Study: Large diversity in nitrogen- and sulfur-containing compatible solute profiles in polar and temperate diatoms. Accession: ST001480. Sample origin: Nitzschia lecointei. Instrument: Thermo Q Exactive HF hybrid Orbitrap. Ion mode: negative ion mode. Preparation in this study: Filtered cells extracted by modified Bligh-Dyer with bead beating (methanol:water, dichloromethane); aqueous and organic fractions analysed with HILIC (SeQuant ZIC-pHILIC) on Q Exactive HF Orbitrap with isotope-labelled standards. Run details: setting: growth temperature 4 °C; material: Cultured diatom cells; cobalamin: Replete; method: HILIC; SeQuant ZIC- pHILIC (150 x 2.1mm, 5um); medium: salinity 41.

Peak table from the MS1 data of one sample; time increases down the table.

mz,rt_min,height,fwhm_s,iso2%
157.051,6.61,2.5e5,13,-
133.051,6.61,2.3e5,9,-
131.035,6.61,1.9e5,9,-
61.017,6.63,1.7e5,6,-
73.028,6.66,1.4e5,11,-
226.054,6.68,1.9e5,68,-
72.992,6.68,8.6e4,8,-
124.990,6.69,3.5e5,34,-
155.009,6.69,1.7e5,37,-
141.001,6.69,1.6e5,35,-
277.145,6.69,8.7e4,14,-
61.010,6.71,2.0e5,15,-
152.985,6.71,1.7e5,28,-
227.202,6.71,1.4e5,9,-
95.983,6.71,8.8e4,14,-
61.027,6.72,2.9e5,17,-
237.125,6.74,6.0e5,133,-
124.051,6.74,1.2e5,6,-
96.056,6.74,1.2e5,7,-
175.062,6.74,9.3e4,5,-
194.939,6.75,2.2e5,32,-
101.060,6.75,1.7e5,51,-
65.997,6.75,1.7e5,8,-
227.549,6.77,1.8e5,6,-
111.055,6.77,1.6e5,10,-
121.051,6.78,3.9e5,6,-
195.905,6.78,1.9e5,32,-
162.067,6.78,1.6e5,4,-
193.071,6.78,1.5e5,20,-
137.940,6.80,1.3e5,10,-
148.952,6.81,1.8e5,43,-
146.965,6.81,1.6e5,54,-
102.055,6.83,1.5e5,39,-
173.957,6.83,1.4e5,28,-
78.966,6.83,1.2e5,40,-
187.097,6.83,9.2e4,13,-
60.974,6.85,1.8e5,26,-
164.035,6.85,1.6e5,34,-
239.140,6.86,1.5e5,35,-
115.039,6.88,1.6e5,57,-
112.998,6.88,1.2e5,11,-
117.018,6.88,1.2e5,9,-
72.992,6.88,9.4e4,14,-
154.947,6.89,4.1e5,70,-
210.059,6.89,2.2e5,15,-
61.005,6.89,1.7e5,5,-
188.939,6.89,1.3e5,39,-
80.011,6.89,1.1e5,12,-
82.040,6.91,6.5e5,5,-
145.051,6.91,5.7e5,5,-
82.029,6.91,5.3e5,4,-
134.035,6.91,4.6e5,4,-
68.013,6.91,4.5e5,20,-
130.040,6.91,4.0e5,6,-
123.055,6.91,3.9e5,5,-
148.051,6.91,3.8e5,4,-
157.051,6.91,3.0e5,10,-
133.051,6.91,2.8e5,5,-
131.035,6.91,2.7e5,5,-
138.066,6.91,2.6e5,5,-
186.078,6.91,2.3e5,4,-
107.024,6.91,2.2e5,12,-
146.072,6.91,1.9e5,4,-
114.019,6.91,1.7e5,23,-
122.035,6.91,1.6e5,7,-
108.056,6.91,1.4e5,12,-
72.008,6.91,1.3e5,4,-
206.163,6.91,1.1e5,7,-
88.003,6.91,1.0e5,23,-
99.925,6.92,1.2e5,38,-
61.027,6.94,3.1e5,43,-
169.098,6.94,8.0e4,7,-
122.967,6.97,1.3e5,12,-
134.035,7.00,5.9e5,7,-
136.051,7.00,5.8e5,4,-
163.062,7.00,5.3e5,6,-
110.035,7.00,4.7e5,9,-
150.066,7.00,4.6e5,9,-
81.045,7.00,4.5e5,10,-
111.055,7.00,4.3e5,7,-
124.051,7.00,3.5e5,7,-
175.062,7.00,3.4e5,9,-
188.093,7.00,1.4e5,12,-
160.061,7.02,4.9e5,17,-
60.967,7.03,1.9e5,12,-
130.040,7.05,7.0e5,7,-
147.067,7.05,5.1e5,10,-
159.067,7.05,5.0e5,7,-
173.083,7.05,2.8e5,8,-
116.024,7.05,2.5e5,8,-
213.088,7.05,1.8e5,7,-
60.869,7.06,4.7e5,9,-
60.967,7.08,2.4e5,14,-
227.546,7.09,2.1e5,28,-
96.008,7.11,1.6e5,48,-
332.860,7.11,1.4e5,10,-
80.011,7.12,1.2e5,10,-
112.998,7.14,1.4e5,10,-
148.952,7.14,1.1e5,8,-
61.115,7.16,6.7e5,8,-
